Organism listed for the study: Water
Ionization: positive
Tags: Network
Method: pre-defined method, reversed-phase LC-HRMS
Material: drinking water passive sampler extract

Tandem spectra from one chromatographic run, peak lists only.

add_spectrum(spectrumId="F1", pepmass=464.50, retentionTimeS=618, mz_values=[177.0419,179.0369,285.0437,338.0455,181.0336,287.0428,88.0611,232.0396,340.0428,283.0515,336.0438,230.0478,71.0340,196.0684,342.0329,342.0433,234.0400,289.0345], intensity_values=[1.000,0.926,0.343,0.291,0.290,0.264,0.238,0.224,0.224,0.206,0.197,0.144,0.135,0.130,0.121,0.110,0.102,0.102])

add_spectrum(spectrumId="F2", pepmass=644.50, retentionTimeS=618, mz_values=[338.0455,340.0454,285.0461,177.0419,446.0533,179.0369,336.0490,339.0421,393.0461,444.0595,391.0547,283.0539,342.0407,287.0476,287.0356,337.0504,448.0455,392.0484], intensity_values=[1.000,0.842,0.516,0.465,0.448,0.445,0.422,0.398,0.369,0.326,0.313,0.309,0.268,0.257,0.243,0.243,0.231,0.228])

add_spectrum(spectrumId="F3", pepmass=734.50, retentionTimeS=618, mz_values=[338.0481,340.0454,446.0503,391.0519,336.0515,393.0461,444.0536,342.0433,448.0485,285.0437,499.0509,395.0424,283.0468,501.0506,497.0583,287.0428,389.0546,442.0614], intensity_values=[1.000,0.898,0.620,0.612,0.611,0.576,0.546,0.436,0.403,0.353,0.282,0.269,0.264,0.251,0.250,0.248,0.234,0.216])

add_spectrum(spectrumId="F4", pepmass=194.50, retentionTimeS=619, mz_values=[119.0468,91.0513,91.0540,192.1364,192.1325,120.0508,67.9340,131.9266,90.9020,90.9033,77.0372,131.9298,133.9236,135.0392,135.0457,92.0568,90.8993,72.0437], intensity_values=[1.000,0.636,0.608,0.322,0.234,0.139,0.114,0.113,0.104,0.104,0.096,0.096,0.087,0.087,0.087,0.082,0.078,0.070])

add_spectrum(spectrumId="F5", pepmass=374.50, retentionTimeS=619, mz_values=[177.0423,179.0391,71.0355,88.0614,285.0487,181.0396,286.2168,73.0336,75.0226,338.0535,117.0698,283.0518,90.0581,105.0905,232.0421,283.0423,338.0406,287.0407], intensity_values=[1.000,0.796,0.306,0.284,0.222,0.193,0.184,0.176,0.147,0.135,0.125,0.116,0.098,0.097,0.097,0.097,0.097,0.087])

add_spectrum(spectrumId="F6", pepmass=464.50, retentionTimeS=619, mz_values=[177.0423,179.0391,285.0415,338.0509,181.0340,283.0470,287.0431,88.0627,340.0404,336.0466,232.0463,340.0560,230.0438,196.0667,234.0403,71.0355,289.0372,194.0632], intensity_values=[1.000,0.996,0.459,0.407,0.368,0.345,0.299,0.256,0.243,0.228,0.224,0.219,0.180,0.157,0.157,0.147,0.146,0.124])

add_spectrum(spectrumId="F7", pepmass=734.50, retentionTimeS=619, mz_values=[338.0457,340.0430,336.0492,391.0493,393.0462,444.0537,446.0504,342.0409,448.0456,285.0439,395.0454,499.0540,283.0470,287.0431,389.0547,497.0551,442.0585,501.0507], intensity_values=[1.000,0.864,0.661,0.634,0.541,0.538,0.509,0.425,0.388,0.336,0.288,0.259,0.258,0.219,0.219,0.205,0.205,0.201])

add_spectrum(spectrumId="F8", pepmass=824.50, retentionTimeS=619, mz_values=[499.0540,444.0507,446.0534,497.0614,501.0538,393.0518,448.0515,552.0624,391.0465,605.0609,442.0585,550.0559,503.0386,551.0587,603.0674,338.0457,554.0527,495.0571], intensity_values=[1.000,0.867,0.821,0.799,0.750,0.472,0.467,0.450,0.398,0.396,0.392,0.328,0.302,0.290,0.288,0.286,0.274,0.259])

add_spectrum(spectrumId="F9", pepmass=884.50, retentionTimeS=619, mz_values=[553.0505,552.0558,554.0627,551.0521,606.0640,445.0470,446.0534,607.0471,605.0574,499.0446,472.5498,550.0592,608.0588,444.0567,555.0426,447.0519,498.0525,473.5438], intensity_values=[1.000,0.950,0.779,0.760,0.684,0.583,0.562,0.557,0.540,0.466,0.438,0.434,0.424,0.416,0.416,0.404,0.393,0.388])

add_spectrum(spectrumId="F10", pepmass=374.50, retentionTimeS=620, mz_values=[177.0442,179.0392,88.0627,71.0355,90.0594,181.0378,73.0311,286.2122,105.0847,285.0441,75.0226,230.0397,340.0432,124.0415,283.0496,336.0468,338.0408,287.0456], intensity_values=[1.000,0.926,0.574,0.567,0.267,0.231,0.226,0.208,0.165,0.162,0.129,0.119,0.119,0.108,0.108,0.108,0.108,0.097])

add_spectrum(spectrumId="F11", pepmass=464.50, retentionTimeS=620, mz_values=[179.0373,177.0405,285.0465,338.0486,181.0359,287.0432,340.0484,283.0496,232.0422,88.0601,336.0468,230.0418,71.0355,234.0361,342.0359,194.0712,391.0552,194.0652], intensity_values=[1.000,0.989,0.419,0.358,0.320,0.319,0.312,0.298,0.266,0.217,0.195,0.178,0.161,0.133,0.133,0.125,0.116,0.100])

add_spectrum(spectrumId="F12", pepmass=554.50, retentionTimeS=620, mz_values=[338.0486,177.0405,340.0458,179.0392,285.0489,283.0472,336.0546,339.0452,287.0385,391.0385,393.0465,342.0438,181.0378,88.0614,446.0567,446.0716,286.0404,444.0570], intensity_values=[1.000,0.750,0.599,0.553,0.486,0.446,0.387,0.383,0.322,0.320,0.303,0.274,0.257,0.226,0.212,0.212,0.196,0.196])

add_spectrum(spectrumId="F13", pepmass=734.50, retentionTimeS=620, mz_values=[338.0486,340.0458,336.0520,391.0524,393.0465,446.0537,444.0540,446.0478,342.0438,448.0489,285.0441,395.0429,499.0545,501.0511,389.0550,497.0587,283.0472,287.0408], intensity_values=[1.000,0.794,0.625,0.613,0.570,0.524,0.508,0.502,0.422,0.418,0.292,0.286,0.276,0.242,0.235,0.235,0.213,0.207])

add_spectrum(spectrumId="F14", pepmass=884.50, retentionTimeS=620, mz_values=[553.0477,552.0596,554.0565,605.0613,551.0592,607.0650,472.5563,446.0508,555.0530,606.0541,445.0593,607.0441,499.0576,471.5541,473.5533,447.0433,447.0552,500.0507], intensity_values=[1.000,0.919,0.811,0.771,0.697,0.637,0.596,0.583,0.568,0.558,0.550,0.528,0.482,0.475,0.460,0.455,0.455,0.447])

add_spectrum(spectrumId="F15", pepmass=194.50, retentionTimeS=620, mz_values=[119.0467,91.0499,91.0526,192.1345,192.1442,67.9316,108.9602,135.0424,65.0347,107.0472,72.0412,90.9019,65.0369,75.0238,77.0359,92.0540,149.0175,92.8977], intensity_values=[1.000,0.732,0.726,0.323,0.157,0.104,0.104,0.104,0.096,0.096,0.089,0.089,0.081,0.081,0.081,0.081,0.081,0.072])

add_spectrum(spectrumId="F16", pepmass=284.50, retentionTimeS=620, mz_values=[75.0250,98.9829,149.0209,149.0175,201.0434,279.0932,279.0979,279.0885,272.2548,117.0728,279.0814,272.2617,201.0494,174.9931,272.2501,149.0123,177.0403,201.0534], intensity_values=[1.000,0.928,0.708,0.516,0.337,0.313,0.273,0.271,0.254,0.201,0.176,0.174,0.161,0.161,0.161,0.153,0.147,0.136])

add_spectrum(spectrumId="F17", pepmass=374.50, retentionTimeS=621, mz_values=[177.0403,179.0410,71.0355,88.0613,181.0358,75.0238,286.2216,285.0463,105.0875,73.0299,283.0471,338.0406,90.0566,73.0347,98.9801,340.0431,230.0417,232.0442], intensity_values=[1.000,0.908,0.582,0.486,0.339,0.215,0.212,0.190,0.158,0.156,0.134,0.134,0.124,0.123,0.123,0.112,0.100,0.100])

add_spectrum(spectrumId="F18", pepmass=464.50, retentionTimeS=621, mz_values=[177.0403,179.0391,181.0339,285.0463,338.0484,340.0482,283.0494,336.0492,232.0485,179.0278,230.0417,88.0613,287.0431,234.0403,71.0355,194.0690,196.0647,342.0514], intensity_values=[1.000,0.932,0.375,0.362,0.329,0.293,0.234,0.215,0.209,0.192,0.190,0.188,0.184,0.173,0.146,0.126,0.126,0.126])

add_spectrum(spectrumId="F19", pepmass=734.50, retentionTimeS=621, mz_values=[338.0458,340.0431,336.0492,393.0491,391.0494,446.0505,444.0538,342.0436,448.0457,285.0439,395.0427,389.0520,499.0542,287.0431,497.0553,442.0557,283.0471,501.0508], intensity_values=[1.000,0.839,0.621,0.600,0.581,0.551,0.498,0.417,0.406,0.320,0.299,0.259,0.258,0.241,0.233,0.232,0.218,0.215])

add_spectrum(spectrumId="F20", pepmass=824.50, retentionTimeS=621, mz_values=[499.0511,444.0509,497.0585,446.0565,501.0540,448.0457,552.0594,391.0522,393.0491,550.0660,338.0484,551.0656,503.0515,340.0482,442.0587,605.0438,551.0457,495.0541], intensity_values=[1.000,0.897,0.889,0.754,0.596,0.467,0.435,0.433,0.368,0.358,0.328,0.327,0.325,0.312,0.301,0.268,0.260,0.256])

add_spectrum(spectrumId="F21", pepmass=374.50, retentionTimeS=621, mz_values=[177.0443,179.0374,88.0628,71.0368,181.0379,75.0252,286.2193,285.0417,90.0608,73.0324,105.0863,98.9859,232.0422,283.0472,287.0384,285.0512,196.0629,230.0461], intensity_values=[1.000,0.824,0.494,0.442,0.270,0.173,0.170,0.161,0.158,0.151,0.143,0.141,0.141,0.132,0.132,0.113,0.085,0.085])

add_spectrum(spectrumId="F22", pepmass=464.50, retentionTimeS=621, mz_values=[177.0443,179.0393,285.0441,340.0406,338.0536,181.0379,287.0408,232.0400,283.0519,88.0628,336.0416,71.0356,230.0418,230.0525,342.0359,234.0361,391.0467,194.0712], intensity_values=[1.000,0.894,0.448,0.387,0.359,0.354,0.286,0.282,0.239,0.219,0.199,0.187,0.161,0.139,0.138,0.131,0.116,0.109])

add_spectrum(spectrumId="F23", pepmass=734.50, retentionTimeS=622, mz_values=[338.0459,340.0432,393.0464,391.0522,446.0505,336.0493,444.0539,448.0457,342.0411,285.0441,499.0511,395.0428,442.0587,501.0508,395.0484,497.0584,283.0496,287.0408], intensity_values=[1.000,0.835,0.579,0.572,0.572,0.560,0.491,0.378,0.371,0.300,0.274,0.269,0.250,0.246,0.228,0.227,0.206,0.202])

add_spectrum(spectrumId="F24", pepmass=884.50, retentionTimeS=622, mz_values=[553.0540,552.0593,554.0562,551.0655,607.0542,606.0537,605.0610,555.0494,608.0555,445.0501,446.0505,499.0574,473.5531,447.0521,471.5447,604.0587,500.0536,444.0479], intensity_values=[1.000,0.938,0.776,0.758,0.703,0.628,0.609,0.509,0.443,0.432,0.430,0.421,0.399,0.387,0.378,0.355,0.346,0.341])

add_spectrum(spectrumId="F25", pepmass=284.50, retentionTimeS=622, mz_values=[98.9831,75.0240,75.0264,149.0263,149.0177,149.0212,201.0437,279.0887,201.0497,117.0730,279.0981,279.0840,149.0298,279.0793,174.9914,71.0345,81.0690,174.9970], intensity_values=[1.000,0.605,0.530,0.337,0.274,0.266,0.235,0.167,0.156,0.140,0.140,0.123,0.115,0.096,0.086,0.077,0.077,0.069])

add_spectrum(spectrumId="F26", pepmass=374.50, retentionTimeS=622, mz_values=[177.0424,179.0393,88.0615,71.0345,181.0323,75.0252,285.0394,90.0568,105.0877,286.2171,283.0473,107.0854,340.0433,98.9859,73.0313,232.0401,338.0409,230.0483], intensity_values=[1.000,0.985,0.514,0.447,0.275,0.205,0.197,0.184,0.168,0.155,0.146,0.137,0.120,0.115,0.111,0.111,0.111,0.103])

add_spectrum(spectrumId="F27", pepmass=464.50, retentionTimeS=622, mz_values=[179.0412,177.0424,285.0442,338.0486,181.0398,287.0409,340.0381,283.0473,232.0380,230.0441,340.0563,88.0615,336.0521,71.0345,194.0654,234.0340,342.0334,342.0491], intensity_values=[1.000,0.879,0.325,0.316,0.244,0.215,0.206,0.198,0.178,0.167,0.166,0.152,0.152,0.108,0.093,0.093,0.087,0.087])

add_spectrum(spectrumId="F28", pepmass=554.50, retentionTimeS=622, mz_values=[338.0486,340.0433,285.0442,177.0424,179.0375,336.0469,391.0441,283.0449,339.0452,287.0362,393.0549,342.0360,446.0448,444.0541,232.0444,71.0345,181.0341,230.0398], intensity_values=[1.000,0.845,0.726,0.708,0.566,0.489,0.450,0.390,0.389,0.345,0.314,0.301,0.297,0.282,0.236,0.207,0.192,0.192])

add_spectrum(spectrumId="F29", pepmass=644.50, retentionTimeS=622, mz_values=[338.0512,340.0459,285.0466,339.0479,177.0406,179.0375,336.0495,287.0409,393.0549,391.0497,391.0608,392.0405,232.0423,337.0509,283.0497,342.0464,446.0418,444.0600], intensity_values=[1.000,0.649,0.427,0.400,0.354,0.329,0.328,0.311,0.297,0.294,0.234,0.214,0.211,0.207,0.201,0.189,0.187,0.182])

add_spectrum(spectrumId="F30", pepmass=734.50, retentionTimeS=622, mz_values=[338.0461,340.0433,336.0521,391.0524,446.0508,393.0493,444.0541,342.0439,448.0490,285.0442,395.0429,283.0473,499.0513,497.0555,287.0409,389.0523,501.0511,442.0530], intensity_values=[1.000,0.872,0.604,0.572,0.549,0.535,0.521,0.432,0.371,0.349,0.277,0.260,0.238,0.226,0.219,0.214,0.209,0.188])

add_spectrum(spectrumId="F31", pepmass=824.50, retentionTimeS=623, mz_values=[499.0545,446.0508,444.0570,497.0524,501.0511,391.0524,448.0519,338.0512,552.0563,393.0522,503.0485,605.0509,340.0407,550.0530,554.0499,603.0679,607.0510,551.0591], intensity_values=[1.000,0.840,0.779,0.761,0.613,0.564,0.477,0.473,0.437,0.431,0.361,0.316,0.308,0.295,0.294,0.275,0.270,0.267])

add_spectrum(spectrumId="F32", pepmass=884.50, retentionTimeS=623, mz_values=[552.0563,553.0609,554.0565,606.0645,551.0624,605.0544,499.0513,446.0537,445.0533,472.5532,607.0684,555.0563,471.5541,500.0538,473.5503,474.5515,448.0430,447.0403], intensity_values=[1.000,0.949,0.772,0.735,0.645,0.534,0.521,0.519,0.519,0.517,0.496,0.488,0.385,0.383,0.372,0.352,0.350,0.344])

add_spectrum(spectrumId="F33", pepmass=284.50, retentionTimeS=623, mz_values=[98.9818,98.9846,75.0240,149.0213,279.0912,201.0438,71.0357,279.0982,201.0378,201.0478,201.0518,117.0716,279.0841,117.0685,75.0192,149.0316,88.0629,174.9915], intensity_values=[1.000,0.948,0.685,0.553,0.323,0.277,0.265,0.246,0.230,0.230,0.199,0.169,0.169,0.138,0.130,0.127,0.123,0.123])

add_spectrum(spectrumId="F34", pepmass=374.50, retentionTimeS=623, mz_values=[177.0407,179.0394,71.0357,88.0616,181.0361,105.0878,73.0338,285.0395,90.0596,98.9818,286.2124,75.0253,287.0386,232.0424,283.0403,338.0461,283.0569,353.1385], intensity_values=[1.000,0.863,0.587,0.514,0.283,0.183,0.176,0.147,0.143,0.131,0.130,0.121,0.121,0.112,0.104,0.104,0.095,0.095])

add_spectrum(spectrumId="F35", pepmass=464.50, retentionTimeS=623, mz_values=[177.0407,179.0394,181.0361,285.0395,338.0513,283.0474,340.0434,232.0424,287.0434,88.0629,230.0463,336.0547,234.0384,71.0346,342.0439,289.0375,194.0694,391.0525], intensity_values=[1.000,0.929,0.328,0.312,0.248,0.239,0.234,0.225,0.187,0.177,0.163,0.147,0.117,0.115,0.112,0.095,0.085,0.081])

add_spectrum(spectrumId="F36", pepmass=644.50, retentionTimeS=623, mz_values=[338.0461,340.0486,339.0479,393.0466,285.0443,336.0547,287.0386,179.0357,391.0525,446.0418,177.0369,177.0444,342.0413,446.0568,444.0601,283.0426,337.0484,392.0433], intensity_values=[1.000,0.778,0.445,0.409,0.401,0.350,0.337,0.316,0.316,0.312,0.311,0.310,0.273,0.240,0.238,0.224,0.213,0.200])

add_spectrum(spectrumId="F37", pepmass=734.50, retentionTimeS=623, mz_values=[338.0461,340.0460,336.0521,391.0525,393.0466,444.0541,446.0508,342.0413,448.0460,285.0443,499.0545,395.0458,287.0434,283.0474,442.0560,389.0551,501.0511,497.0556], intensity_values=[1.000,0.804,0.640,0.541,0.519,0.512,0.505,0.412,0.390,0.334,0.267,0.246,0.234,0.226,0.214,0.210,0.209,0.203])

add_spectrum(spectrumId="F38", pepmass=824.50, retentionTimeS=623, mz_values=[444.0541,446.0508,497.0587,499.0576,391.0525,338.0461,501.0511,393.0550,448.0460,340.0434,551.0591,550.0629,552.0596,336.0470,605.0508,442.0560,389.0634,395.0458], intensity_values=[1.000,0.987,0.896,0.849,0.797,0.736,0.641,0.636,0.636,0.592,0.445,0.429,0.404,0.365,0.351,0.345,0.335,0.327])

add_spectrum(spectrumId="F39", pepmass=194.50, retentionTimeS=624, mz_values=[119.0486,91.0515,91.0542,192.1406,192.1347,65.0372,72.0427,135.0427,90.9009,67.9319,77.0374,90.9049,92.0570,120.0510,120.0526,135.0394,67.9342,67.9365], intensity_values=[1.000,0.595,0.546,0.375,0.305,0.154,0.119,0.119,0.110,0.093,0.093,0.089,0.085,0.076,0.076,0.076,0.068,0.068])

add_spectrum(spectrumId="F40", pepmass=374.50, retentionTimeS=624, mz_values=[177.0406,179.0375,179.0413,71.0357,88.0629,286.2194,88.0603,75.0228,177.0331,181.0399,286.2122,73.0313,181.0342,75.0253,286.2242,285.0394,285.0465,71.0310], intensity_values=[1.000,0.884,0.883,0.583,0.478,0.455,0.450,0.380,0.346,0.296,0.286,0.267,0.252,0.243,0.243,0.177,0.177,0.174])

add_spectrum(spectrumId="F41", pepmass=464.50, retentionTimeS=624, mz_values=[177.0406,179.0394,285.0465,338.0563,232.0401,181.0361,340.0458,287.0504,336.0494,283.0520,230.0483,88.0603,71.0357,287.0361,289.0374,177.0556,342.0385,234.0427], intensity_values=[1.000,0.876,0.331,0.319,0.274,0.232,0.210,0.196,0.191,0.186,0.176,0.174,0.157,0.157,0.146,0.138,0.117,0.109])

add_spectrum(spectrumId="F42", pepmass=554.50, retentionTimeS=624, mz_values=[338.0486,340.0406,177.0387,285.0489,179.0394,287.0481,336.0468,283.0544,446.0506,393.0436,391.0523,339.0425,342.0333,232.0444,181.0361,71.0357,234.0383,286.0428], intensity_values=[1.000,0.704,0.631,0.562,0.550,0.411,0.383,0.366,0.321,0.308,0.295,0.276,0.249,0.235,0.221,0.209,0.179,0.179])

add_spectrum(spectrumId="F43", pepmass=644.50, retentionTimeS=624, mz_values=[338.0486,340.0458,285.0442,339.0451,393.0464,446.0446,177.0406,179.0337,448.0398,391.0439,336.0546,337.0482,283.0496,444.0539,287.0433,342.0385,392.0515,341.0428], intensity_values=[1.000,0.918,0.590,0.574,0.521,0.414,0.370,0.367,0.364,0.360,0.340,0.324,0.307,0.298,0.294,0.253,0.241,0.237])

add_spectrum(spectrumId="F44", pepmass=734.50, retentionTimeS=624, mz_values=[338.0486,340.0432,336.0520,393.0492,446.0506,391.0523,444.0539,342.0411,448.0487,285.0442,395.0456,287.0433,499.0542,389.0549,283.0473,501.0508,497.0553,442.0557], intensity_values=[1.000,0.866,0.644,0.589,0.569,0.554,0.503,0.446,0.384,0.352,0.286,0.244,0.243,0.237,0.227,0.221,0.201,0.192])

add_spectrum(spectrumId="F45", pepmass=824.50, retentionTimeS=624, mz_values=[499.0542,497.0553,446.0506,501.0540,444.0569,448.0517,552.0593,391.0551,393.0436,605.0609,503.0514,338.0434,550.0659,495.0604,340.0484,442.0587,607.0576,554.0529], intensity_values=[1.000,0.755,0.681,0.650,0.644,0.405,0.379,0.329,0.265,0.262,0.255,0.254,0.249,0.229,0.221,0.212,0.207,0.196])

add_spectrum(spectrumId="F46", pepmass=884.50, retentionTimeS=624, mz_values=[552.0526,553.0540,554.0562,446.0535,551.0588,607.0576,606.0640,499.0605,555.0560,444.0539,605.0574,472.5499,445.0591,501.0476,473.5531,471.5570,500.0504,608.0554], intensity_values=[1.000,0.977,0.800,0.661,0.625,0.545,0.541,0.507,0.495,0.469,0.438,0.429,0.421,0.417,0.399,0.376,0.376,0.358])

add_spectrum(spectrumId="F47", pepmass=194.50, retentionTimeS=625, mz_values=[119.0458,91.0531,192.1351,192.1409,67.9321,65.0363,72.0417,120.0513,120.0529,108.9578,77.0389,135.0397,192.1488,90.9025,135.0446,107.0434,149.0215,192.1253], intensity_values=[1.000,0.863,0.236,0.205,0.151,0.127,0.103,0.103,0.103,0.096,0.088,0.088,0.081,0.080,0.080,0.072,0.072,0.065])

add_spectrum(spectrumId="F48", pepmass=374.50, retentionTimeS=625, mz_values=[177.0428,179.0397,71.0360,88.0619,88.0592,181.0364,88.0672,181.0402,90.0612,285.0445,75.0243,73.0304,73.0328,73.0340,105.0881,286.2126,286.2150,338.0464], intensity_values=[1.000,0.936,0.549,0.487,0.356,0.263,0.238,0.238,0.217,0.147,0.145,0.141,0.141,0.141,0.131,0.129,0.129,0.129])

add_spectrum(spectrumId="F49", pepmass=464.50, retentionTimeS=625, mz_values=[179.0378,177.0409,285.0445,338.0489,181.0364,287.0413,340.0384,283.0453,232.0426,88.0605,336.0472,230.0401,71.0348,285.0612,342.0468,342.0363,105.0896,194.0716], intensity_values=[1.000,0.890,0.381,0.342,0.304,0.243,0.220,0.205,0.180,0.172,0.156,0.155,0.116,0.112,0.112,0.106,0.094,0.094])

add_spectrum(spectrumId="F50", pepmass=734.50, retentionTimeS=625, mz_values=[338.0464,340.0436,336.0498,391.0499,393.0468,446.0510,444.0543,342.0415,448.0462,285.0445,499.0546,395.0460,389.0525,497.0557,283.0500,283.0453,287.0389,442.0562], intensity_values=[1.000,0.834,0.652,0.635,0.613,0.536,0.493,0.479,0.423,0.337,0.277,0.268,0.245,0.241,0.240,0.233,0.230,0.214])

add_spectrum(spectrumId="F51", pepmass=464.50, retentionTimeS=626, mz_values=[179.0396,177.0427,285.0422,338.0465,181.0401,340.0490,283.0477,71.0357,88.0616,287.0437,336.0474,232.0426,230.0444,342.0417,105.0864,391.0446,289.0403,196.0672], intensity_values=[1.000,0.982,0.460,0.342,0.313,0.294,0.285,0.273,0.259,0.224,0.215,0.207,0.186,0.146,0.137,0.128,0.119,0.110])

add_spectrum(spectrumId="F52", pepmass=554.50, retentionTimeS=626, mz_values=[338.0517,340.0490,179.0415,177.0408,285.0446,336.0577,393.0416,287.0390,283.0477,391.0614,71.0345,342.0470,342.0313,446.0455,339.0432,444.0607,232.0383,88.0629], intensity_values=[1.000,0.719,0.701,0.673,0.534,0.468,0.407,0.389,0.321,0.305,0.280,0.276,0.263,0.210,0.210,0.198,0.197,0.195])

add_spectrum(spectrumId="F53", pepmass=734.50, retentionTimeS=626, mz_values=[338.0465,340.0438,336.0500,391.0502,446.0485,393.0471,444.0518,448.0496,342.0417,285.0446,395.0463,499.0552,395.0407,389.0529,501.0487,283.0453,287.0414,497.0595], intensity_values=[1.000,0.873,0.629,0.587,0.572,0.568,0.550,0.440,0.422,0.316,0.272,0.267,0.257,0.234,0.221,0.220,0.218,0.208])

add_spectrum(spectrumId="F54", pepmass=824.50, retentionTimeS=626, mz_values=[499.0552,497.0595,501.0550,444.0518,446.0515,552.0604,448.0496,605.0553,550.0605,391.0530,503.0430,607.0590,554.0574,393.0471,551.0634,338.0491,603.0723,340.0464], intensity_values=[1.000,0.838,0.630,0.589,0.588,0.461,0.374,0.352,0.319,0.305,0.299,0.267,0.259,0.254,0.250,0.228,0.228,0.226])

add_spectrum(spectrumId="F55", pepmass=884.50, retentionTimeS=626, mz_values=[552.0538,553.0585,554.0541,446.0485,551.0634,499.0489,606.0550,607.0485,607.0659,445.0511,605.0588,555.0505,472.5478,471.5549,604.0530,447.0470,444.0577,608.0568], intensity_values=[1.000,0.977,0.818,0.646,0.593,0.586,0.568,0.541,0.538,0.534,0.481,0.458,0.448,0.444,0.439,0.434,0.424,0.400])

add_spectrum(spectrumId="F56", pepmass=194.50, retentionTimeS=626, mz_values=[119.0472,91.0516,192.1390,192.1331,135.0412,65.0361,67.9319,72.0427,108.9562,120.0497,67.9342,77.0362,77.0374,192.1253,90.9036,108.9606,77.0337,92.0530], intensity_values=[1.000,0.772,0.347,0.222,0.142,0.123,0.104,0.104,0.104,0.104,0.095,0.095,0.095,0.086,0.085,0.085,0.076,0.076])

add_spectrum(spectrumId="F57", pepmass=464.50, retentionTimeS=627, mz_values=[177.0409,179.0378,285.0448,338.0468,283.0503,340.0467,181.0326,287.0368,88.0617,230.0445,336.0502,232.0406,179.0510,71.0358,391.0505,105.0879,194.0658,342.0341], intensity_values=[1.000,0.855,0.471,0.369,0.338,0.305,0.302,0.270,0.269,0.247,0.217,0.215,0.181,0.155,0.135,0.126,0.118,0.110])

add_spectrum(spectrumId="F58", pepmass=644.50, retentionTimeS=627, mz_values=[338.0494,340.0493,340.0388,339.0460,177.0390,285.0496,336.0554,393.0446,391.0533,391.0421,337.0413,446.0458,444.0580,179.0359,287.0463,283.0432,341.0410,342.0394], intensity_values=[1.000,0.670,0.668,0.558,0.538,0.529,0.468,0.377,0.343,0.323,0.320,0.306,0.304,0.301,0.283,0.266,0.265,0.250])

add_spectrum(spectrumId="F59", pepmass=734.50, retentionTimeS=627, mz_values=[338.0468,340.0440,336.0528,391.0505,446.0488,393.0474,444.0551,342.0394,448.0499,285.0472,448.0440,395.0466,499.0556,283.0479,501.0490,497.0567,287.0415,442.0599], intensity_values=[1.000,0.899,0.651,0.575,0.569,0.560,0.542,0.380,0.365,0.362,0.337,0.270,0.264,0.258,0.250,0.235,0.225,0.219])

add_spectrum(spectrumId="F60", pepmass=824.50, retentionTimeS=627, mz_values=[444.0580,446.0547,499.0587,497.0630,501.0554,338.0494,393.0446,448.0470,391.0561,340.0440,552.0641,495.0586,442.0599,503.0496,550.0543,605.0627,450.0406,551.0604], intensity_values=[1.000,0.921,0.872,0.750,0.640,0.550,0.503,0.487,0.482,0.435,0.328,0.278,0.268,0.266,0.265,0.255,0.254,0.249])
